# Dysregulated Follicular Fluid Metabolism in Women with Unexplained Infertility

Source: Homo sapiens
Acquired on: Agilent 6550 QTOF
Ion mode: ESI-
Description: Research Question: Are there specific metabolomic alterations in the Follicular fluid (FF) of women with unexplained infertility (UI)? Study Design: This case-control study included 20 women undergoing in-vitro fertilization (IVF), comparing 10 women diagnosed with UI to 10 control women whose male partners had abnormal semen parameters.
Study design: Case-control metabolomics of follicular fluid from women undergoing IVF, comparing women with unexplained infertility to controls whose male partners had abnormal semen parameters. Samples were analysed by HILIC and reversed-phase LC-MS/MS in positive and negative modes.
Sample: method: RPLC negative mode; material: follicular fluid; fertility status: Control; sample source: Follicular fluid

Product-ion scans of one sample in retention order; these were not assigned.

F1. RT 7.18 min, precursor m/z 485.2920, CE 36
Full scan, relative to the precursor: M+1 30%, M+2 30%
mz = [170.8794, 194.9842, 266.9765, 314.9161, 318.9731, 322.9884, 327.2061, 340.9778, 367.1150, 367.1552, 369.1460, 369.1691, 370.1635, 449.3044]
rel = [420, 396, 393, 297, 407, 451, 300, 473, 463, 332, 555, 1000, 391, 484]

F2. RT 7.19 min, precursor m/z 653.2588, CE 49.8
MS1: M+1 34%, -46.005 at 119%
mz = [137.0192, 137.9902, 152.0435, 167.0493, 167.0673, 181.0082, 197.0409, 211.0531, 212.0580, 380.1578, 381.1724, 577.2084, 578.1969, 592.2265]
rel = [781, 160, 306, 408, 838, 833, 467, 1000, 178, 182, 159, 458, 172, 229]

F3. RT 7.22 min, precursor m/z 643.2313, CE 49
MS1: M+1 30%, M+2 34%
mz = [102.9525, 125.0316, 146.8389, 160.8102, 181.0037, 251.0271, 340.9756, 344.1804, 344.9565, 351.9790, 367.1541, 373.1057, 420.9832, 577.1973]
rel = [454, 438, 328, 334, 1000, 611, 460, 386, 538, 412, 403, 497, 423, 610]

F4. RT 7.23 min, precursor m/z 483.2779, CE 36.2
mz = [199.1635, 200.1678, 224.0607, 252.9774, 290.9809, 302.9810, 318.9629, 338.9799, 367.1505, 368.1498, 369.1649, 384.9673, 427.2080, 448.2992]
rel = [1000, 106, 127, 103, 145, 116, 108, 105, 166, 111, 409, 122, 206, 194]

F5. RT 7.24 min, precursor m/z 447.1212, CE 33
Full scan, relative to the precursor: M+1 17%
mz = [146.9788, 148.9954, 158.9204, 228.9836, 246.9976, 254.9939, 263.0057, 284.9919, 300.9861, 331.2177, 386.2707, 386.2989, 406.9705, 447.1255]
rel = [51, 283, 78, 41, 48, 39, 47, 60, 79, 96, 71, 110, 50, 1000]

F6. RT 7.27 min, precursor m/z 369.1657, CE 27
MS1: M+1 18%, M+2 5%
mz = [100.9520, 145.0050, 155.1039, 160.9958, 178.9854, 199.1060, 248.9439, 264.9735, 308.9799, 328.9807, 334.9666, 340.1484, 350.0058, 369.1660]
rel = [11, 11, 11, 16, 13, 13, 11, 13, 14, 13, 11, 12, 14, 1000]

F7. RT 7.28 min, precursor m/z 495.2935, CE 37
mz = [112.9822, 113.0207, 115.0754, 175.0114, 216.9880, 271.2203, 272.9114, 290.9741, 315.2238, 322.9882, 327.2253, 331.2228, 377.2625, 495.2872]
rel = [94, 1000, 147, 122, 94, 430, 109, 93, 134, 106, 100, 608, 111, 659]

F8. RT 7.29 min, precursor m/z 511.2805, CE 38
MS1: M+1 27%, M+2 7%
mz = [100.0102, 109.0611, 113.0198, 116.9838, 118.9901, 175.0167, 302.9781, 308.9862, 322.9567, 326.9796, 334.9794, 350.9825, 493.2773, 511.2792]
rel = [127, 126, 828, 140, 151, 131, 192, 116, 214, 167, 118, 203, 152, 1000]

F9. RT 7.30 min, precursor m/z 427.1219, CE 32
mz = [170.9773, 217.0019, 258.9658, 280.9764, 284.9948, 302.9638, 302.9806, 340.9776, 345.2254, 367.1470, 369.1654, 370.1137, 370.1672, 371.1683]
rel = [32, 38, 43, 36, 35, 40, 40, 35, 30, 93, 1000, 38, 185, 41]

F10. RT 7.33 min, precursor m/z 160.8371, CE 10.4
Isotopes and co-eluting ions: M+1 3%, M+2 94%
mz = [100.0932, 112.9947, 116.9249, 117.9523, 118.0225, 132.9879, 143.8292, 143.8586, 143.8835, 143.9861, 160.8353]
rel = [20, 227, 90, 228, 241, 127, 123, 366, 28, 175, 1000]

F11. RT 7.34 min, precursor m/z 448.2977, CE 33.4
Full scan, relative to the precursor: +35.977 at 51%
mz = [158.9023, 196.1484, 225.1797, 226.1436, 260.9706, 278.9782, 300.9359, 306.9765, 331.2205, 332.2227, 384.2757, 386.2584, 386.2989, 448.2984]
rel = [40, 40, 47, 47, 42, 48, 45, 52, 197, 43, 41, 46, 159, 1000]

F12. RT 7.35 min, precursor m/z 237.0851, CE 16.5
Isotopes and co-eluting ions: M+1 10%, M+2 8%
mz = [116.9249, 128.8887, 135.0196, 136.0858, 142.9750, 154.9893, 159.0358, 192.0495, 195.1014, 203.8248, 207.0746, 218.9949, 235.0703, 237.0831]
rel = [41, 58, 50, 72, 81, 83, 45, 41, 52, 58, 46, 47, 73, 1000]

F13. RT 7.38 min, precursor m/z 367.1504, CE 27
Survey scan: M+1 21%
mz = [146.8359, 198.9922, 211.9984, 218.9798, 238.9874, 240.9830, 248.9689, 290.9211, 290.9783, 302.9816, 326.9726, 328.9703, 348.9704, 367.1477]
rel = [99, 79, 56, 57, 78, 57, 54, 83, 61, 71, 60, 68, 76, 1000]

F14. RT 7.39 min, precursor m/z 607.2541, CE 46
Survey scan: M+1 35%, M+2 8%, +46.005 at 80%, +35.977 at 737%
mz = [121.9945, 137.0194, 137.9939, 152.0420, 153.0479, 167.0486, 167.0671, 180.9856, 181.0083, 181.9889, 197.0382, 211.0253, 211.0549, 380.1678]
rel = [220, 1000, 227, 293, 253, 180, 965, 153, 629, 195, 144, 163, 803, 314]

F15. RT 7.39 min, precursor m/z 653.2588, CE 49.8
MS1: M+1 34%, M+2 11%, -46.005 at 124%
mz = [137.0193, 137.9905, 138.0249, 152.0426, 167.0659, 181.0096, 182.0096, 197.0365, 211.0549, 380.1620, 577.1693, 577.2108, 592.2261, 593.2128]
rel = [1000, 156, 135, 242, 787, 887, 152, 208, 708, 110, 125, 263, 114, 124]

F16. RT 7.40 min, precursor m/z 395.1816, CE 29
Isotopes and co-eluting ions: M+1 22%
mz = [114.0188, 118.9900, 182.0233, 183.0266, 267.0010, 287.9772, 290.9779, 314.9761, 316.1818, 328.9799, 334.9872, 354.9879, 356.9654, 395.1790]
rel = [91, 92, 890, 117, 86, 107, 125, 84, 83, 101, 93, 88, 91, 1000]

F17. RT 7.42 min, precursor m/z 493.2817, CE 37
mz = [112.0089, 113.0198, 115.0724, 117.0117, 264.9824, 271.2208, 318.9736, 331.2204, 332.2205, 343.2201, 352.9737, 369.1692, 399.2821, 400.2786]
rel = [88, 928, 645, 125, 92, 855, 99, 1000, 213, 135, 86, 132, 658, 220]

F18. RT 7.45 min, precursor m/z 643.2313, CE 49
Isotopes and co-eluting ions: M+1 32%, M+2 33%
mz = [112.9813, 132.9268, 137.0259, 160.8380, 176.9977, 211.0219, 228.9903, 237.0345, 285.9771, 295.0513, 378.9285, 398.9597, 447.1118, 481.1231]
rel = [875, 447, 479, 661, 461, 444, 394, 1000, 422, 588, 790, 494, 855, 393]

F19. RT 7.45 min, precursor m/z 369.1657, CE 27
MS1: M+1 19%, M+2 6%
mz = [168.9877, 192.9818, 205.1493, 218.9905, 264.9848, 282.9921, 288.9762, 290.9804, 302.9770, 304.9777, 308.9681, 313.1132, 328.9734, 369.1654]
rel = [13, 13, 15, 15, 25, 13, 15, 16, 20, 47, 17, 13, 21, 1000]

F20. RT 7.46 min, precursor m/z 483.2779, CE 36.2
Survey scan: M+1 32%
mz = [154.9756, 199.1653, 200.1720, 244.9353, 269.0132, 290.9809, 302.9700, 331.2204, 399.2779, 400.1925, 400.2752, 448.2977, 449.2612, 449.3067]
rel = [196, 733, 283, 172, 180, 197, 200, 247, 434, 202, 217, 1000, 167, 173]

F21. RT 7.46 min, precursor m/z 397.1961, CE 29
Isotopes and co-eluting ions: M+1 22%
mz = [125.0903, 169.0061, 182.0263, 183.0187, 197.0250, 212.0538, 226.9867, 230.9971, 236.9675, 248.9886, 290.9801, 338.9811, 378.9707, 397.1936]
rel = [49, 50, 596, 49, 51, 45, 51, 40, 57, 81, 75, 59, 42, 1000]

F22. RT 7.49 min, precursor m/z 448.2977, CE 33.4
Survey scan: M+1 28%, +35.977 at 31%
mz = [242.8572, 262.9878, 290.2093, 301.1714, 304.9958, 328.9987, 331.2205, 351.9866, 384.2725, 386.2774, 386.3006, 387.2719, 390.9658, 448.2958]
rel = [27, 29, 55, 30, 29, 31, 45, 32, 38, 46, 81, 33, 28, 1000]

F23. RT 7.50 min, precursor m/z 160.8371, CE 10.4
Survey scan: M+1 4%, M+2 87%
mz = [118.0194, 120.9155, 126.9277, 127.8663, 142.9831, 160.8339]
rel = [396, 198, 246, 240, 601, 1000]

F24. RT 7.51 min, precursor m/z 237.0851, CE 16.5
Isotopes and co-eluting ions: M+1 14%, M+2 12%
mz = [106.9750, 129.9847, 132.9875, 135.0002, 136.9995, 151.1030, 170.9488, 175.9994, 193.8494, 195.0158, 200.9962, 211.0158, 216.9867, 237.0853]
rel = [46, 74, 51, 71, 68, 39, 46, 39, 42, 55, 46, 45, 104, 1000]

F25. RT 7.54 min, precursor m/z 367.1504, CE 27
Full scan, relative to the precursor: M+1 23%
mz = [178.9726, 196.9834, 216.9857, 264.9629, 272.9692, 278.9835, 282.9531, 282.9765, 290.9456, 309.1463, 328.9756, 330.9708, 346.9325, 367.1493]
rel = [78, 42, 56, 61, 57, 70, 42, 51, 51, 43, 84, 53, 43, 1000]

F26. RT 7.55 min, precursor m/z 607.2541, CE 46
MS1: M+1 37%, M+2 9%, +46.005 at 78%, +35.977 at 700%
mz = [113.0231, 121.9878, 137.0203, 152.0431, 153.0508, 167.0655, 168.0695, 181.0063, 197.0392, 211.0549, 236.0900, 370.9877, 380.1662, 577.2010]
rel = [135, 133, 1000, 338, 187, 825, 239, 332, 536, 636, 134, 130, 297, 166]

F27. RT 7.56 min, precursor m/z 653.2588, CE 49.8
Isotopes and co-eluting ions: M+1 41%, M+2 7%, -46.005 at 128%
mz = [112.9795, 137.0196, 152.0429, 166.9930, 167.0640, 181.0102, 182.0081, 197.0397, 211.0528, 364.9819, 380.1641, 577.2109, 592.2228, 593.2322]
rel = [174, 1000, 512, 207, 673, 372, 179, 194, 723, 153, 283, 215, 236, 222]

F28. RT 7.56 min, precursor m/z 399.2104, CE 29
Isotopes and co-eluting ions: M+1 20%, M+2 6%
mz = [175.1033, 182.0186, 204.9855, 220.9761, 256.9641, 310.9797, 318.9774, 332.9930, 340.9748, 352.9701, 360.9850, 361.0024, 378.9633, 399.2105]
rel = [40, 29, 30, 27, 38, 31, 33, 29, 57, 29, 41, 29, 36, 1000]

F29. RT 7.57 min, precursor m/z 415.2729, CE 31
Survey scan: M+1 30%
mz = [115.0719, 266.9810, 288.9847, 290.9802, 301.2024, 317.2053, 331.2214, 332.1910, 332.2221, 356.9752, 366.9641, 378.9758, 387.2828, 415.2734]
rel = [432, 130, 93, 151, 86, 112, 1000, 95, 157, 76, 116, 123, 146, 233]

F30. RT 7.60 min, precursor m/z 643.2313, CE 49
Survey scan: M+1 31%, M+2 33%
mz = [138.9685, 154.9911, 167.0678, 171.0901, 178.9834, 213.0700, 219.9758, 298.9758, 301.0325, 326.9993, 337.0227, 341.2860, 452.9740, 592.2116]
rel = [402, 462, 852, 570, 1000, 593, 387, 880, 396, 525, 502, 396, 516, 461]

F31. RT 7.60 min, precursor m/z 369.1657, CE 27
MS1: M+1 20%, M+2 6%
mz = [157.1730, 165.0492, 171.9932, 206.9784, 237.0058, 241.8701, 241.9851, 242.9396, 247.9913, 293.1166, 302.9808, 329.9825, 350.9899, 369.1628]
rel = [51, 21, 21, 31, 23, 22, 30, 38, 37, 22, 41, 38, 21, 1000]

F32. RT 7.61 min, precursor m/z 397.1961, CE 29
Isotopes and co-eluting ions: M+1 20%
mz = [100.0306, 100.9977, 114.0176, 161.9970, 182.0212, 183.0273, 210.9881, 240.9677, 266.9796, 290.9765, 318.9819, 340.9783, 360.9958, 397.1936]
rel = [39, 48, 104, 39, 274, 65, 43, 59, 54, 53, 53, 87, 40, 1000]

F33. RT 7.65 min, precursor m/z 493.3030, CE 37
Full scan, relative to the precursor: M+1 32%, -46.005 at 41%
mz = [113.0203, 115.0721, 271.2220, 287.0023, 301.2097, 304.9840, 328.9802, 329.2037, 331.2207, 332.2213, 399.2821, 400.2491, 400.2825, 401.2888]
rel = [414, 700, 542, 66, 187, 67, 71, 84, 866, 267, 1000, 126, 168, 61]

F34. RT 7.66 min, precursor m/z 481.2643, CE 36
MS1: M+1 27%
mz = [113.0216, 115.0743, 164.9941, 199.1653, 256.2267, 266.9661, 272.9855, 296.9865, 318.9732, 331.2222, 399.2799, 400.2878, 448.2964, 449.3012]
rel = [110, 225, 85, 338, 90, 114, 86, 97, 107, 274, 379, 95, 1000, 186]

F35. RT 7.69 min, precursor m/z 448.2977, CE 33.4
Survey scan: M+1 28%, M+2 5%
mz = [113.0151, 167.0279, 225.1818, 227.1967, 284.9658, 330.9841, 380.9409, 380.9704, 386.2959, 387.3047, 404.2987, 408.9179, 430.2721, 448.2986]
rel = [39, 42, 89, 150, 35, 42, 48, 34, 86, 92, 50, 42, 36, 1000]

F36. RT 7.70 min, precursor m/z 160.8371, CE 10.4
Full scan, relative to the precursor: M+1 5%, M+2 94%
mz = [104.0294, 116.9249, 118.0231, 120.9897, 143.8417]
rel = [1000, 674, 316, 510, 483]

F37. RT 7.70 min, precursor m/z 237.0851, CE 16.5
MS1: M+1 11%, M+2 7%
mz = [106.9594, 106.9766, 116.9947, 146.9819, 154.9846, 170.9861, 178.9947, 184.1180, 188.9938, 207.0743, 216.9694, 216.9806, 217.9827, 237.0845]
rel = [40, 63, 40, 58, 36, 67, 32, 45, 33, 40, 81, 52, 43, 1000]

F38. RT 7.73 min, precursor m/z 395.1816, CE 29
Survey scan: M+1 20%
mz = [122.9675, 124.0283, 173.0945, 178.9857, 182.0035, 182.0245, 254.9972, 268.9344, 278.9811, 280.9764, 290.9283, 290.9717, 356.9602, 395.1802]
rel = [30, 49, 45, 35, 32, 176, 35, 33, 31, 30, 34, 32, 68, 1000]

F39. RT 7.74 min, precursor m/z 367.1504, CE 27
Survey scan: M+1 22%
mz = [103.0165, 109.0573, 116.9929, 149.8519, 268.8261, 271.9626, 282.9641, 287.1536, 296.9878, 304.9600, 313.1400, 328.9617, 330.9364, 367.1483]
rel = [54, 60, 54, 57, 78, 56, 57, 58, 64, 59, 57, 94, 56, 1000]

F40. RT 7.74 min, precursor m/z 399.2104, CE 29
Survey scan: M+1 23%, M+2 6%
mz = [115.0737, 183.0292, 250.9713, 265.0018, 266.9843, 290.9805, 314.9829, 338.9707, 340.9413, 340.9731, 374.9820, 379.9609, 382.9866, 399.2101]
rel = [42, 42, 24, 24, 36, 49, 31, 22, 31, 76, 22, 25, 27, 1000]

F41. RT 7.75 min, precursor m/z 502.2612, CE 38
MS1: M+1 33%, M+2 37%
mz = [152.9913, 224.0638, 227.1963, 228.1990, 242.0706, 279.2261, 290.9773, 340.9747, 448.2732, 448.2979]
rel = [22, 76, 1000, 170, 21, 24, 38, 48, 24, 40]

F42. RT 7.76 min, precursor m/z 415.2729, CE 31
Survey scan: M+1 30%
mz = [115.0725, 183.8625, 240.9620, 252.9791, 266.9810, 309.9775, 328.9727, 331.2216, 332.2233, 334.9900, 356.9818, 358.9872, 378.9763, 415.2769]
rel = [691, 90, 93, 97, 159, 83, 118, 1000, 375, 87, 98, 145, 88, 122]

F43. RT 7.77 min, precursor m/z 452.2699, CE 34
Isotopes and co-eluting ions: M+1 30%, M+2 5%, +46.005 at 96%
mz = [168.0376, 224.0235, 224.0625, 227.1949, 228.1972, 242.0728, 328.9774, 364.9699, 366.9559, 395.1130, 395.1810, 396.1875, 397.1321, 397.1924]
rel = [30, 21, 72, 1000, 146, 23, 28, 23, 20, 63, 415, 65, 23, 224]

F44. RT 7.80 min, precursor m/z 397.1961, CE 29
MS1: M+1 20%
mz = [141.8667, 146.9784, 182.0031, 182.0260, 228.9637, 266.9711, 274.9746, 304.0488, 338.9813, 340.9771, 343.2057, 378.9920, 380.9796, 397.1973]
rel = [29, 44, 45, 296, 29, 35, 30, 37, 46, 44, 34, 30, 35, 1000]

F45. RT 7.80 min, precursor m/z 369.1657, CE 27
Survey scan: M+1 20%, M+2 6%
mz = [125.0899, 162.9145, 172.9085, 173.2097, 188.9346, 205.0048, 266.9766, 280.9765, 304.9782, 308.9929, 320.9677, 330.9406, 352.9761, 369.1658]
rel = [20, 16, 17, 21, 21, 20, 33, 22, 16, 18, 22, 19, 17, 1000]

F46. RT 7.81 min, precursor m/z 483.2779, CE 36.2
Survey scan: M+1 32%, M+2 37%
mz = [113.0216, 158.0758, 164.8280, 199.1645, 212.1345, 302.9844, 322.9685, 322.9866, 331.2205, 376.9686, 399.2807, 448.2946, 449.2880, 449.3063]
rel = [483, 567, 473, 267, 285, 266, 339, 296, 404, 381, 657, 1000, 331, 404]

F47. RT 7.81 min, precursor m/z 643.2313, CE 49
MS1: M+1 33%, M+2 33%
mz = [142.1720, 162.8306, 196.9837, 263.0061, 279.9391, 300.9901, 310.9974, 339.9752, 342.9731, 346.9638, 348.0011, 366.9420, 395.1511, 398.9745]
rel = [659, 739, 1000, 708, 858, 825, 954, 879, 650, 826, 673, 820, 748, 837]

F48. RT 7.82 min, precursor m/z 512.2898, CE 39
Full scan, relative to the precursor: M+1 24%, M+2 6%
mz = [152.9748, 152.9908, 165.0517, 168.0386, 170.8762, 224.0627, 227.1949, 228.1982, 229.2004, 242.0599, 316.9779, 340.9789, 395.1717, 396.1877]
rel = [23, 44, 21, 38, 26, 47, 1000, 109, 21, 36, 21, 22, 37, 24]

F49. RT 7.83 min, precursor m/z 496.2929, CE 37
mz = [224.0603, 225.1787, 252.9998, 271.2212, 272.2267, 290.9827, 302.9830, 312.9862, 314.9790, 328.9760, 334.9572, 340.9774, 350.9782, 352.9756]
rel = [213, 444, 220, 1000, 185, 214, 230, 185, 188, 225, 200, 202, 200, 253]

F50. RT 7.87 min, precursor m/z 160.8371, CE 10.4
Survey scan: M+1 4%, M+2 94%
mz = [115.0729, 118.0152, 118.8918, 160.8381]
rel = [523, 705, 132, 1000]

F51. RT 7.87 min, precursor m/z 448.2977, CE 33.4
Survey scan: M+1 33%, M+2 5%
mz = [113.0194, 116.9932, 157.0099, 224.0642, 227.1965, 342.9729, 350.9803, 386.2947, 387.3017, 390.9464, 390.9709, 391.2434, 403.2992, 448.2963]
rel = [203, 56, 55, 108, 1000, 69, 37, 49, 51, 55, 47, 38, 38, 380]

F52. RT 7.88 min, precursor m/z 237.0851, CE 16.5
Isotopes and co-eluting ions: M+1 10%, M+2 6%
mz = [106.9768, 135.0026, 151.0287, 155.0824, 166.9852, 169.0094, 190.9787, 201.8315, 216.9835, 217.0013, 217.9715, 218.9820, 220.9779, 237.0857]
rel = [38, 56, 37, 52, 47, 34, 59, 48, 98, 61, 34, 119, 46, 1000]

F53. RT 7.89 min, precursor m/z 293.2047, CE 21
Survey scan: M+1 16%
mz = [129.0494, 171.0986, 189.9818, 210.0015, 213.9944, 214.9796, 228.9859, 234.9903, 237.0841, 254.9375, 264.9791, 272.9903, 274.9864, 277.0004]
rel = [95, 117, 70, 73, 119, 81, 163, 70, 1000, 108, 94, 80, 71, 79]

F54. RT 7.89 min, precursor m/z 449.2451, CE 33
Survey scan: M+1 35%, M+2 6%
mz = [113.0198, 168.0372, 224.0637, 227.1953, 228.1982, 253.2110, 395.1801, 449.2482]
rel = [74, 43, 48, 1000, 38, 29, 40, 74]

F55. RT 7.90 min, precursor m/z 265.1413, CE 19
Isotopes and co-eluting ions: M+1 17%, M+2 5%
mz = [106.9910, 112.0373, 167.8601, 176.8954, 178.9876, 185.8634, 194.8833, 209.0019, 211.8658, 216.9769, 227.8680, 229.8754, 244.9860, 265.1393]
rel = [64, 64, 52, 55, 95, 267, 59, 51, 74, 149, 72, 180, 71, 1000]

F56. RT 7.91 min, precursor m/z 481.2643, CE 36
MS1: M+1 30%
mz = [115.0727, 170.9545, 227.1923, 255.2306, 256.2318, 272.9899, 290.9783, 328.9802, 329.2053, 397.2681, 399.2592, 399.2849, 448.2964, 449.2075]
rel = [810, 338, 367, 372, 1000, 351, 554, 392, 423, 487, 396, 350, 500, 434]

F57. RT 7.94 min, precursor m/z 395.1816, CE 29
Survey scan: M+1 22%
mz = [114.0161, 182.0084, 182.0256, 187.0113, 204.9466, 275.0084, 279.0013, 294.9975, 315.9360, 328.9211, 356.9674, 358.9843, 378.9750, 395.1822]
rel = [27, 36, 44, 38, 34, 30, 25, 25, 32, 31, 55, 35, 30, 1000]

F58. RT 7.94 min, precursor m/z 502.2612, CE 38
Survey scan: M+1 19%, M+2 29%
mz = [152.9918, 168.0272, 224.0623, 227.1959, 228.1981]
rel = [26, 20, 77, 1000, 123]

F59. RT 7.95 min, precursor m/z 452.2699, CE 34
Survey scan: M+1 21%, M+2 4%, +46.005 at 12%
mz = [168.0392, 224.0604, 227.1955, 228.1991, 229.2021, 234.9940, 288.9888, 395.1495, 395.1806]
rel = [35, 44, 1000, 244, 32, 23, 20, 32, 70]

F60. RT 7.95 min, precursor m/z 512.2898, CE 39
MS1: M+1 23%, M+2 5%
mz = [152.9906, 168.0385, 224.0644, 227.1960, 228.1993, 240.9832]
rel = [40, 35, 60, 1000, 170, 23]

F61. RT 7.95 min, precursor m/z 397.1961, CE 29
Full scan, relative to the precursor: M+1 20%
mz = [135.0397, 149.0546, 178.9793, 182.0247, 183.0285, 252.9829, 300.9842, 318.2108, 340.9702, 341.2608, 356.9743, 369.9814, 378.9563, 397.1955]
rel = [30, 36, 39, 204, 47, 57, 29, 25, 43, 31, 31, 27, 29, 1000]

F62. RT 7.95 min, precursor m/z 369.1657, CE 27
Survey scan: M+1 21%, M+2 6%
mz = [105.8449, 128.9871, 172.9491, 194.9807, 246.9918, 268.9742, 290.9953, 292.1011, 293.9876, 304.9537, 306.9876, 313.1150, 352.9675, 369.1660]
rel = [16, 17, 22, 18, 24, 29, 18, 19, 27, 19, 21, 17, 24, 1000]

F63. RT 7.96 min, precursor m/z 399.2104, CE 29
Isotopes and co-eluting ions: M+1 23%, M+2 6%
mz = [108.9848, 116.0283, 132.9839, 156.0332, 182.0190, 204.9673, 242.9779, 254.9702, 309.9710, 340.9774, 352.9713, 378.9687, 380.9471, 399.2109]
rel = [21, 20, 23, 25, 31, 21, 27, 29, 25, 75, 20, 33, 26, 1000]

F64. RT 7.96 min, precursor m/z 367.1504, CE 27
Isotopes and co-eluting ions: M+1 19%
mz = [145.0485, 157.0308, 204.9971, 222.0005, 260.9896, 270.9927, 273.8301, 306.9420, 316.9762, 317.9792, 328.9739, 330.9720, 350.2342, 367.1476]
rel = [75, 81, 68, 121, 93, 75, 104, 68, 177, 72, 110, 106, 71, 1000]

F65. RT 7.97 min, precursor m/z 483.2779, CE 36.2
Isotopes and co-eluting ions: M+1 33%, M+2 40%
mz = [113.0202, 114.0896, 115.0682, 116.9927, 158.0763, 199.1678, 227.1942, 318.9703, 322.9812, 331.2177, 340.9766, 356.9660, 369.1708, 449.2391]
rel = [210, 241, 245, 365, 1000, 407, 253, 211, 206, 370, 238, 245, 218, 261]

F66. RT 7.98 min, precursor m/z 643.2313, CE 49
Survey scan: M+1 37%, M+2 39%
mz = [144.8575, 148.9942, 162.9858, 241.0209, 292.9724, 299.0364, 302.9938, 319.0002, 319.0256, 326.9789, 340.9787, 345.9399, 350.9769, 447.1249]
rel = [696, 645, 679, 787, 713, 884, 654, 853, 788, 1000, 670, 645, 673, 859]

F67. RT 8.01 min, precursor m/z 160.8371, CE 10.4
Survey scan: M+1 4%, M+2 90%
mz = [108.9845, 115.0163, 118.0193, 119.0189, 142.9877, 143.8584, 160.8391]
rel = [152, 145, 191, 167, 546, 223, 1000]

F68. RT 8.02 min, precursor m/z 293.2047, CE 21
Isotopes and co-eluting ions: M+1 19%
mz = [129.0452, 164.9892, 166.9884, 195.1306, 197.9800, 216.9854, 228.9748, 234.9789, 237.0830, 253.9808, 254.9582, 272.9521, 274.9865, 277.2063]
rel = [197, 140, 120, 120, 151, 125, 173, 127, 1000, 178, 116, 136, 248, 296]

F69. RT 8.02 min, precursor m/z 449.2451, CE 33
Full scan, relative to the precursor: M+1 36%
mz = [113.0197, 168.0378, 224.0631, 227.1953, 228.1986, 253.2110, 449.2447]
rel = [29, 31, 55, 1000, 32, 22, 35]

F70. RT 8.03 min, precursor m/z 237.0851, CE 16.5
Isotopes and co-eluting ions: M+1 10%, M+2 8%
mz = [106.9763, 121.9908, 136.9555, 148.9786, 153.9876, 179.0333, 188.9832, 192.9867, 193.0615, 195.0972, 208.9502, 216.9790, 224.0404, 237.0843]
rel = [75, 41, 174, 37, 55, 38, 68, 60, 41, 79, 79, 65, 45, 1000]

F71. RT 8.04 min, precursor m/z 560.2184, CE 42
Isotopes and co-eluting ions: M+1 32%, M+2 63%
mz = [112.9794, 116.9883, 135.0003, 224.0638, 227.1976, 277.2110, 279.2260, 281.0116, 302.9820, 314.9836, 317.0101, 337.9693, 340.9716, 352.9771]
rel = [844, 503, 452, 948, 1000, 944, 400, 486, 691, 400, 506, 408, 537, 587]

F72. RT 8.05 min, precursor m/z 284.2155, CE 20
mz = [125.0120, 178.9795, 194.9846, 197.0566, 201.0266, 206.9837, 214.9184, 216.9756, 223.2046, 240.2214, 244.9996, 246.9974, 263.9833, 266.9729]
rel = [556, 541, 547, 808, 555, 629, 567, 626, 1000, 711, 678, 976, 813, 916]

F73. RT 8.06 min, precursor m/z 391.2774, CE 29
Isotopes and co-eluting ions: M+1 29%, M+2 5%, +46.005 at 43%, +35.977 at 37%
mz = [118.9840, 182.9819, 192.9832, 216.9287, 264.9828, 266.9761, 287.0003, 306.9747, 314.9828, 352.9727, 372.9802, 373.2520, 373.2640, 391.2752]
rel = [41, 32, 79, 36, 34, 59, 35, 84, 46, 74, 70, 38, 37, 1000]

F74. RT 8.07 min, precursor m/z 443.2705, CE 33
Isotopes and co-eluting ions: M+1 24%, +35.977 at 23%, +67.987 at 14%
mz = [108.9788, 115.0344, 126.0283, 144.0397, 290.9771, 327.2249, 340.9791, 354.9740, 364.9734, 365.9807, 381.2719, 384.9841, 425.2589, 443.2678]
rel = [346, 543, 474, 725, 327, 390, 355, 326, 426, 451, 1000, 440, 373, 745]

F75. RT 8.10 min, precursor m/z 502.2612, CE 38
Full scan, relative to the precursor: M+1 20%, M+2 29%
mz = [152.9898, 168.0378, 224.0626, 227.1955, 228.1997]
rel = [25, 20, 100, 1000, 162]

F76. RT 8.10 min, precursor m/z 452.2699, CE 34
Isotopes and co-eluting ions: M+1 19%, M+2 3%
mz = [134.9838, 152.9935, 168.0389, 224.0640, 227.1943, 228.1992, 229.1993, 395.1595]
rel = [21, 38, 61, 71, 1000, 192, 21, 35]

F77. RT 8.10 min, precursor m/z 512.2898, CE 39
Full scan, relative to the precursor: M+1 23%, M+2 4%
mz = [104.9696, 152.9926, 168.0420, 224.0646, 227.1960, 228.1986, 239.1989, 242.0751, 290.9808]
rel = [26, 52, 34, 116, 1000, 210, 22, 26, 24]

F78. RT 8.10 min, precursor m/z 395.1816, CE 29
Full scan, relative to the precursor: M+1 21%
mz = [101.0220, 125.8563, 181.9996, 182.0267, 182.9624, 220.9636, 227.9864, 252.8720, 264.9565, 290.9269, 317.0009, 328.9675, 379.2419, 395.1791]
rel = [38, 48, 43, 64, 60, 35, 36, 35, 47, 37, 36, 71, 35, 1000]

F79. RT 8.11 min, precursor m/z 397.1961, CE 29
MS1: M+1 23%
mz = [115.0239, 178.9562, 182.0248, 183.0240, 229.1394, 252.9836, 264.9806, 290.9744, 336.9858, 340.9712, 356.9697, 358.9814, 378.9717, 397.1965]
rel = [40, 41, 188, 43, 23, 32, 24, 45, 28, 24, 36, 46, 35, 1000]

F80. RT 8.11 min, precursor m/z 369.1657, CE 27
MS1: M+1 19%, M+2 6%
mz = [154.9797, 154.9960, 239.8975, 248.9895, 266.9794, 281.0754, 282.9703, 287.9597, 292.9567, 302.9452, 304.9682, 310.9912, 328.9599, 369.1643]
rel = [34, 45, 29, 34, 31, 28, 37, 34, 45, 41, 35, 39, 32, 1000]

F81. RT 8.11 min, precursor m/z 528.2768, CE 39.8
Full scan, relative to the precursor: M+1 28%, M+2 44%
mz = [152.9899, 224.0623, 242.0719, 253.2103, 254.2146, 255.2262, 256.2299]
rel = [33, 74, 28, 1000, 176, 133, 25]

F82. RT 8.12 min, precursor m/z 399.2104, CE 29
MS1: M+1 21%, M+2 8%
mz = [182.0065, 183.0286, 190.9859, 269.9570, 278.9676, 300.9799, 302.9837, 316.9767, 340.9516, 340.9739, 342.9735, 379.9750, 380.9656, 399.2078]
rel = [26, 29, 24, 26, 33, 28, 27, 53, 35, 40, 31, 32, 29, 1000]

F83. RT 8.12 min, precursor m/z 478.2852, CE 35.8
mz = [112.9754, 127.0356, 152.9884, 168.0392, 224.0604, 253.2109, 254.2126, 255.2266, 256.2271, 328.9783, 418.9849, 425.2603, 443.2570, 443.2756]
rel = [27, 31, 33, 55, 96, 1000, 216, 231, 27, 27, 30, 40, 45, 33]

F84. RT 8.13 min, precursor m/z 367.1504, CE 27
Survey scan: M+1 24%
mz = [131.1752, 136.9808, 184.0029, 205.0039, 242.9776, 255.0031, 265.0010, 290.9280, 302.9754, 304.9781, 326.9624, 328.9767, 348.9775, 367.1504]
rel = [59, 57, 75, 63, 80, 66, 66, 60, 64, 104, 89, 240, 97, 1000]

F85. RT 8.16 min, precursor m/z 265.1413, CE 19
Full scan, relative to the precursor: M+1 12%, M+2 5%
mz = [116.9891, 129.9973, 138.9986, 140.0007, 177.9946, 185.8630, 199.0117, 216.9785, 222.9605, 228.8741, 229.8449, 231.9692, 244.9689, 265.1420]
rel = [28, 28, 31, 57, 38, 35, 29, 56, 32, 31, 33, 45, 40, 1000]

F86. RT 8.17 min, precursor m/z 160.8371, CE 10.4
mz = [114.0102, 118.0155, 129.8555, 140.9828, 143.8375, 148.0312]
rel = [500, 358, 259, 1000, 779, 303]

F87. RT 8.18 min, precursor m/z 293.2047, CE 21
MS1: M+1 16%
mz = [124.9856, 177.0064, 183.0067, 185.1169, 190.9556, 195.1358, 198.9774, 224.9929, 228.9815, 237.0837, 251.2313, 252.9660, 266.9782, 277.1780]
rel = [372, 193, 1000, 214, 255, 494, 271, 238, 217, 755, 351, 204, 219, 218]

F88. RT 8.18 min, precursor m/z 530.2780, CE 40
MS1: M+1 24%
mz = [152.9917, 168.0379, 204.9853, 224.0620, 225.0505, 240.9630, 253.2091, 254.2114, 255.2248, 256.2312, 279.2244, 290.9575, 328.9480, 328.9929]
rel = [52, 78, 29, 126, 34, 27, 1000, 214, 634, 112, 42, 33, 26, 29]

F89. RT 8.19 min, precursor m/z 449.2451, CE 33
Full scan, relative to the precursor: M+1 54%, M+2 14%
mz = [152.9915, 168.0378, 224.0620, 227.1955, 228.1987, 253.2102]
rel = [31, 27, 67, 1000, 49, 51]

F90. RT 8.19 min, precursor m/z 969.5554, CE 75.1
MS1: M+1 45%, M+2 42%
mz = [168.0332, 224.0633, 227.1950, 228.1979, 242.0761, 279.2252, 452.2638]
rel = [23, 106, 1000, 157, 28, 46, 21]

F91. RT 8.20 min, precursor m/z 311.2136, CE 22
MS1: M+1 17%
mz = [149.0928, 150.0943, 249.1859, 249.2147, 250.2235, 267.2232, 268.8412, 290.9813, 292.9723, 293.2051, 294.2109, 294.9859, 295.2174, 311.2171]
rel = [866, 256, 232, 1000, 116, 125, 121, 242, 122, 771, 140, 139, 124, 542]
